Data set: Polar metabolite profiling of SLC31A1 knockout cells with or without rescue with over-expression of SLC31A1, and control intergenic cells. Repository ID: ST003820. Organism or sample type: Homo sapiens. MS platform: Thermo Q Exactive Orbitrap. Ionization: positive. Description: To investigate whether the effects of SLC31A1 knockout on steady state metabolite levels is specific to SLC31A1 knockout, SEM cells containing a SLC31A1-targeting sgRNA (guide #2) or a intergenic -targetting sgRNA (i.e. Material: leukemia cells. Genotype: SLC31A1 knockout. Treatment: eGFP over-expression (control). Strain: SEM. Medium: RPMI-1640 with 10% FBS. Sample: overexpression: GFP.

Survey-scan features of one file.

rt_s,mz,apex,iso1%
472,160.133,1.4e6,11
472,188.092,5.3e5,-
472,163.109,4.4e5,-
472,160.097,4.1e5,-
472,237.109,2.9e5,-
472,191.111,2.9e5,-
472,250.178,2.0e5,-
472,103.955,1.8e5,-
472,102.091,1.7e5,-
472,359.204,1.7e5,-
473,130.050,1.6e6,-
473,162.105,8.2e5,-
473,162.118,7.0e5,-
473,261.121,4.9e5,-
473,146.123,2.5e5,-
473,261.144,2.3e5,-
473,162.057,2.1e5,-
473,84.044,2.0e5,-
473,162.124,1.9e5,-
473,147.114,1.9e5,-
473,157.170,1.8e5,-
475,162.119,7.5e5,-
475,191.102,6.0e5,-
475,198.043,4.0e5,-
475,171.149,3.1e5,-
475,116.107,2.5e5,-
475,226.118,2.4e5,-
475,233.113,2.3e5,-
475,255.043,1.9e5,-
475,399.395,1.9e5,-
475,269.099,1.9e5,-
475,193.159,1.7e5,-
476,89.034,1.8e6,-
476,236.014,9.6e5,-
476,230.027,8.9e5,-
476,200.164,3.2e5,-
476,146.124,2.7e5,-
476,156.991,2.3e5,-
476,224.059,2.1e5,-
478,144.102,2.8e6,8
478,277.089,2.1e6,11
478,293.063,2.6e5,-
478,417.209,2.4e5,-
478,324.028,2.3e5,-
480,134.081,7.8e5,-
480,197.089,3.8e5,-
480,147.168,3.1e5,-
480,128.953,1.8e5,-
480,211.169,1.7e5,-
481,213.123,1.1e6,13
481,174.149,2.1e5,-
484,156.102,1.2e6,15
484,112.076,4.3e5,-
484,274.187,3.5e5,-
484,434.045,2.3e5,-
484,105.066,1.8e5,-
486,73.076,2.5e6,-
486,159.076,1.7e6,-
486,140.082,1.6e6,-
486,158.118,1.5e6,-
486,201.087,1.5e6,9
486,151.098,1.3e6,-
486,137.082,1.3e6,-
486,810.134,1.0e6,36
486,154.097,9.9e5,-
486,138.066,9.9e5,-
486,123.066,9.6e5,-
486,131.081,9.0e5,-
486,150.058,8.8e5,-
486,126.103,8.0e5,-
486,188.092,8.0e5,-
486,155.093,7.7e5,-
486,122.071,7.7e5,-
486,86.096,7.6e5,-
486,163.098,7.4e5,-
486,156.072,7.2e5,-
486,179.093,7.2e5,-
486,184.108,6.7e5,-
486,127.087,6.6e5,-
486,193.108,6.3e5,-
486,124.100,6.0e5,-
486,309.065,5.9e5,-
486,125.082,5.7e5,-
486,168.113,5.4e5,-
486,149.082,5.4e5,-
486,150.103,4.7e5,-
486,380.149,4.7e5,-
486,212.103,4.4e5,-
486,175.098,4.2e5,-
486,114.066,4.2e5,-
486,178.123,4.0e5,-
486,115.087,3.9e5,-
486,195.088,3.6e5,-
486,177.113,3.6e5,-
486,145.099,3.4e5,-
486,246.134,3.0e5,-
486,244.118,2.8e5,-
486,129.102,2.7e5,-
486,186.087,2.7e5,-
486,146.092,2.6e5,-
486,241.119,2.6e5,-
486,153.102,2.4e5,-
486,187.108,2.4e5,-
486,362.086,2.3e5,-
486,90.091,2.3e5,-
486,252.108,2.2e5,-
486,255.098,2.0e5,-
486,344.182,1.9e5,-
488,113.071,7.8e5,-
488,185.092,6.2e5,-
488,316.114,3.4e5,-
488,232.119,2.5e5,-
488,188.103,2.5e5,-
488,130.061,1.8e5,-
489,143.081,1.3e6,-
489,440.944,1.1e6,-
489,136.087,8.5e5,-
489,184.073,6.1e5,-
489,152.082,6.0e5,-
489,167.093,4.9e5,-
489,202.108,3.4e5,-
489,203.139,3.1e5,-
489,272.125,2.7e5,-
489,109.076,2.6e5,-
489,456.918,2.5e5,-
489,140.107,2.5e5,-
489,195.122,1.9e5,-
491,205.082,1.3e6,-
491,229.082,9.0e5,-
491,288.166,2.0e5,-
492,385.129,1.9e6,15
492,130.086,5.8e5,-
492,147.022,4.7e5,-
492,221.113,4.0e5,-
492,248.124,2.3e5,-
494,249.108,2.6e6,15
494,130.159,2.3e6,-
494,123.040,1.3e6,-
494,303.137,1.1e6,22
494,161.056,1.1e6,-
494,187.225,4.1e5,-
494,355.234,3.7e5,-
494,202.082,2.0e5,-
494,141.051,1.7e5,-
496,244.129,2.2e6,11
496,162.076,1.7e6,-
496,158.092,1.4e6,-
496,247.079,6.6e5,-
496,166.061,4.8e5,-
496,142.123,2.9e5,-
496,233.149,1.9e5,-
496,163.108,1.9e5,-
496,143.118,1.8e5,-
497,306.129,2.4e6,15
497,236.150,1.6e6,20
497,174.063,1.3e6,-
497,188.035,9.1e5,-
497,164.067,8.8e5,-
497,431.384,4.3e5,23
497,209.003,4.1e5,-
497,74.024,3.9e5,-
497,172.061,3.7e5,-
497,273.253,2.8e5,-
497,75.026,2.4e5,-
497,167.053,2.3e5,-
497,171.070,2.3e5,-
497,156.138,1.9e5,-
497,246.181,1.9e5,-
497,438.379,1.8e5,-
499,154.043,2.7e6,-
499,171.064,1.3e6,-
499,247.129,1.0e6,-
499,406.132,9.1e5,16
499,184.064,7.9e5,-
499,194.049,6.7e5,-
499,224.113,5.5e5,-
499,106.082,5.1e5,-
499,256.093,3.1e5,-
499,242.077,3.0e5,-
499,77.027,2.9e5,-
499,107.065,2.7e5,-
499,173.066,2.6e5,-
499,125.038,2.3e5,-
499,317.174,2.0e5,-
499,471.293,2.0e5,-
499,385.017,2.0e5,-
499,141.138,1.9e5,-
499,329.022,1.8e5,-
499,78.036,1.7e5,-
500,307.040,1.3e6,-
500,231.145,1.1e6,-
500,361.208,7.2e5,-
500,279.118,6.3e5,-
500,211.071,4.7e5,-
500,306.044,3.3e5,-
500,238.074,3.1e5,-
500,178.993,2.2e5,-
500,222.112,2.0e5,-
502,247.030,3.0e5,-
502,181.058,2.8e5,-
502,281.043,2.3e5,-
502,203.143,1.8e5,-
502,114.111,1.7e5,-
504,186.076,2.4e6,9
504,140.071,9.7e5,-
504,109.040,4.8e5,-
504,241.022,3.4e5,-
504,229.062,3.0e5,-
504,244.088,1.7e5,-
505,139.050,1.5e6,-
505,121.040,1.5e6,-
505,168.077,1.2e6,-
505,123.055,9.6e5,-
505,204.063,8.1e5,-
505,149.034,6.0e5,-
505,158.165,5.6e5,-
505,290.269,4.2e5,-
505,216.050,3.8e5,-
505,351.031,3.1e5,-
505,107.083,3.0e5,-
505,208.072,2.2e5,-
505,284.134,2.0e5,-
505,422.106,1.9e5,-
507,292.115,2.3e6,-
507,666.132,1.1e6,31
507,98.984,9.3e5,-
507,214.071,9.1e5,-
507,203.076,8.8e5,-
507,180.087,6.9e5,-
507,169.061,6.7e5,-
507,350.121,5.0e5,-
507,140.011,4.8e5,-
507,291.021,4.6e5,-
507,177.087,4.4e5,-
507,211.019,3.7e5,-
507,413.126,2.9e5,-
507,347.017,2.6e5,-
508,160.060,2.7e6,-
508,347.089,1.4e6,17
508,173.021,1.2e6,-
508,150.076,8.1e5,-
508,285.013,6.5e5,-
508,259.092,6.0e5,-
508,288.084,6.0e5,-
508,789.620,5.6e5,-
508,352.090,3.7e5,-
508,391.081,2.8e5,-
508,703.574,2.8e5,-
508,200.040,2.6e5,-
508,165.051,2.5e5,-
508,734.568,2.0e5,-
508,91.058,1.9e5,-
508,808.585,1.9e5,-
508,377.100,1.7e5,-
510,158.117,2.4e6,-
510,161.092,1.4e6,-
510,158.154,1.0e6,-
510,152.047,9.0e5,-
510,472.240,6.0e5,-
510,413.062,5.8e5,-
510,213.087,5.0e5,-
510,181.008,5.0e5,-
510,244.092,4.2e5,-
510,182.033,3.4e5,-
510,155.118,3.3e5,-
510,254.175,2.5e5,-
510,230.139,2.4e5,-
510,166.071,2.1e5,-
512,319.005,2.6e6,12
512,303.049,2.5e6,-
512,217.082,2.4e6,-
512,319.023,9.5e5,-
512,328.104,8.1e5,-
512,333.059,6.4e5,-
512,302.053,6.4e5,-
512,356.136,3.5e5,-
512,254.069,3.0e5,-
512,354.120,3.0e5,-
512,281.067,2.8e5,-
512,758.569,2.4e5,-
512,225.123,2.2e5,-
512,332.064,2.1e5,-
513,215.066,2.4e6,-
513,190.071,2.3e6,-
513,142.050,1.8e6,-
513,405.107,1.4e6,-
513,326.125,1.4e6,-
513,235.092,1.2e6,-
513,174.087,1.1e6,-
513,207.097,1.0e6,-
513,297.098,8.2e5,-
513,332.075,7.6e5,-
513,183.098,6.9e5,-
513,245.077,6.7e5,-
513,284.197,6.5e5,-
513,407.023,6.3e5,-
513,354.039,6.0e5,-
513,148.050,5.9e5,-
513,275.087,5.7e5,-
513,331.044,5.5e5,-
513,274.050,4.5e5,-
513,330.130,4.2e5,-
513,787.604,3.3e5,-
513,260.197,3.3e5,-
513,406.027,3.2e5,-
513,762.595,2.7e5,-
513,279.159,2.3e5,-
513,241.082,2.3e5,-
513,261.071,2.1e5,-
515,148.097,2.2e6,-
515,401.214,1.7e6,16
515,146.081,1.7e6,-
515,130.050,1.6e6,-
515,134.081,1.5e6,-
515,194.085,1.3e6,-
515,171.040,1.2e6,-
515,127.050,1.1e6,-
515,172.060,1.1e6,-
515,326.089,1.1e6,-
515,563.112,9.3e5,-
515,226.082,9.3e5,-
515,226.180,8.7e5,-
515,147.076,8.5e5,-
515,228.098,6.9e5,-
515,148.087,6.7e5,-
515,199.071,6.0e5,-
515,174.076,5.6e5,-
515,250.092,5.0e5,-
515,186.040,4.9e5,-
515,115.075,4.7e5,-
515,216.098,4.5e5,-
515,313.176,3.8e5,-
515,137.071,3.7e5,-
515,89.107,3.5e5,-
515,197.056,3.4e5,-
515,384.150,3.3e5,-
515,373.208,3.1e5,-
515,325.093,2.9e5,-
515,262.092,2.8e5,-
515,265.103,2.7e5,-
515,230.066,2.5e5,-
515,193.082,2.4e5,-
515,228.123,2.3e5,-
515,214.082,2.3e5,-
515,206.040,2.3e5,-
515,263.087,2.2e5,-
515,98.096,2.2e5,-
515,362.969,1.9e5,-
516,138.066,2.7e6,-
516,192.108,2.7e6,-
516,125.071,2.6e6,-
516,104.107,2.5e6,-
516,156.072,2.5e6,-
516,113.071,2.4e6,-
516,146.117,2.4e6,-
516,171.076,2.3e6,-
516,129.066,2.2e6,-
516,150.058,2.2e6,-
516,123.066,2.1e6,-
516,231.097,2.1e6,-
516,169.108,2.0e6,-
516,126.102,2.0e6,-
516,163.098,2.0e6,-
516,179.093,2.0e6,-
516,440.944,1.9e6,-
516,126.066,1.9e6,-
516,136.087,1.9e6,-
516,155.093,1.8e6,-
516,227.102,1.8e6,-
516,86.096,1.8e6,-
516,194.103,1.8e6,-
516,97.076,1.7e6,-
516,155.081,1.6e6,-
516,205.118,1.6e6,-
516,131.081,1.6e6,-
516,188.092,1.5e6,-
516,206.103,1.5e6,-
516,193.108,1.5e6,-
516,127.087,1.5e6,-
516,167.093,1.4e6,-
516,187.108,1.4e6,-
516,168.113,1.4e6,-
516,158.092,1.4e6,-
516,185.092,1.4e6,-
516,184.108,1.3e6,-
516,102.066,1.3e6,-
516,139.098,1.3e6,-
516,114.066,1.3e6,-
516,125.082,1.3e6,-
516,201.087,1.3e6,-
516,152.082,1.3e6,-
516,322.107,1.3e6,-
516,175.071,1.3e6,-
516,173.056,1.2e6,-
516,136.076,1.2e6,-
516,98.071,1.2e6,-
516,128.082,1.2e6,-
516,117.066,1.2e6,-
516,194.118,1.2e6,-
516,166.097,1.2e6,-
